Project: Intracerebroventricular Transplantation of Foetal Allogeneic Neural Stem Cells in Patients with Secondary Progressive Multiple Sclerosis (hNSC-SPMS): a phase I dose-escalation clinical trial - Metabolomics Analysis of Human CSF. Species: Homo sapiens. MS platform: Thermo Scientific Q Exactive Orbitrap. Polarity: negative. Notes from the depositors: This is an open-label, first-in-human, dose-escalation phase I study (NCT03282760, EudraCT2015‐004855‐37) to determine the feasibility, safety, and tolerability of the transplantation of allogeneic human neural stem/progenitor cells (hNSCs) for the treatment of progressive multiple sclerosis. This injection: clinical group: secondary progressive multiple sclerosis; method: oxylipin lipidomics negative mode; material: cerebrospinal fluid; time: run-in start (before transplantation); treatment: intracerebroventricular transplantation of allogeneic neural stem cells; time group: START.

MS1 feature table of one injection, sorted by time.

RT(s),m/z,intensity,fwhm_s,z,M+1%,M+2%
390,242.0553,2.5e4,5,-,-,-
391,265.1558,2.9e4,14,-,-,-
391,202.1079,2.5e4,30,-,-,-
391,148.0585,2.4e4,6,-,-,-
391,155.0897,3.1e4,12,-,-,-
391,235.1449,2.5e4,4,-,-,-
391,233.1292,2.4e4,15,-,-,-
391,239.1032,2.4e4,4,-,-,-
391,177.0409,2.2e4,3,-,-,-
391,263.1402,2.1e4,6,-,-,-
391,159.0403,3.4e4,11,-,-,-
391,226.0983,2.5e4,44,-,-,-
391,117.0081,2.2e4,9,-,-,-
392,188.0571,3.1e4,24,-,-,-
392,202.0729,2.4e4,15,-,-,-
392,142.0148,2.4e4,7,-,-,-
392,278.1511,2.2e4,4,-,-,-
393,226.1194,2.6e4,16,-,-,-
393,201.0664,2.5e4,16,-,-,-
393,189.0853,2.5e4,6,-,-,-
393,112.0755,2.4e4,7,-,-,-
393,210.0662,2.5e4,29,-,-,-
393,166.0693,2.3e4,4,-,-,-
393,242.0935,2.1e4,6,-,-,-
393,225.1604,2.9e4,5,-,-,-
393,171.0431,2.4e4,10,-,-,-
393,120.0079,2.4e4,10,-,-,-
393,511.1163,2.2e4,3,-,-,-
394,214.1085,2.3e4,28,-,-,-
394,209.0827,2.3e4,6,-,-,-
394,225.0885,2.3e4,2,-,-,-
394,122.0109,2.8e4,7,-,-,-
394,226.0730,2.7e4,59,-,-,-
394,220.0724,2.4e4,6,-,-,-
395,266.1512,2.0e4,2,-,-,-
395,132.0321,2.3e4,4,-,-,-
396,215.0093,2.4e4,14,-,-,-
397,224.0312,6.4e4,3,-,-,-
397,114.0741,2.3e4,5,-,-,-
397,225.1603,2.1e4,2,-,-,-
397,511.2339,2.4e4,5,-,-,-
397,267.1353,2.2e4,6,-,-,-
397,239.1037,2.1e4,4,-,-,-
397,193.0725,2.1e4,6,-,-,-
397,211.0730,2.9e4,10,-,-,-
397,186.0415,2.6e4,5,-,-,-
397,172.0383,2.3e4,4,-,-,-
398,223.0729,2.2e4,6,-,-,-
398,119.0432,2.1e4,11,-,-,-
398,224.0935,2.5e4,22,-,-,-
398,196.0510,2.4e4,6,-,-,-
398,117.0082,2.1e4,6,-,-,-
399,150.0118,2.7e4,9,-,-,-
400,224.1036,2.4e4,19,-,-,-
400,128.0117,2.3e4,4,-,-,-
400,215.0570,2.2e4,6,-,-,-
400,248.1040,2.3e4,37,-,-,-
400,231.1136,2.2e4,5,-,-,-
400,278.1512,2.1e4,5,-,-,-
400,227.1032,3.0e4,9,-,-,-
400,235.1449,2.4e4,2,-,-,-
400,226.1445,2.2e4,4,-,-,-
400,191.1011,2.0e4,4,-,-,-
401,136.0757,2.2e4,15,-,-,-
402,126.0185,2.4e4,21,-,-,-
402,266.1511,2.1e4,2,-,-,-
402,463.2340,2.1e4,4,-,-,-
402,222.0781,2.4e4,21,-,-,-
402,108.0078,2.3e4,13,-,-,-
402,210.0879,3.0e4,55,-,-,-
402,209.0827,2.4e4,4,-,-,-
403,122.0711,3.4e4,55,-,-,-
403,225.0884,2.3e4,4,-,-,-
403,258.1355,2.2e4,5,-,-,-
403,249.9781,2.0e4,4,-,-,-
403,193.0514,2.4e4,3,-,-,-
403,186.0414,2.3e4,3,-,-,-
405,171.0431,2.2e4,6,-,-,-
405,223.0729,2.2e4,3,-,-,-
405,157.0762,2.2e4,5,-,-,-
405,145.0586,2.1e4,5,-,-,-
405,732.1774,2.7e4,8,-,-,-
405,235.1449,2.3e4,3,-,-,-
405,340.2034,2.3e4,8,-,-,-
405,128.0117,2.3e4,4,-,-,-
406,150.0742,2.8e4,20,-,-,-
407,132.0321,2.4e4,4,-,-,-
407,163.0697,2.4e4,7,-,-,-
408,128.0116,2.1e4,2,-,-,-
409,162.0188,2.3e4,8,-,-,-
409,196.0721,2.2e4,6,-,-,-
409,256.1302,2.9e4,21,-,-,-
409,212.1036,2.6e4,7,-,-,-
409,114.0741,2.4e4,11,-,-,-
409,225.1605,2.4e4,5,-,-,-
409,122.0110,2.3e4,8,-,-,-
409,215.0570,2.1e4,4,-,-,-
410,115.0136,2.5e4,20,-,-,-
410,231.1135,2.4e4,7,-,-,-
410,155.0897,2.7e4,10,-,-,-
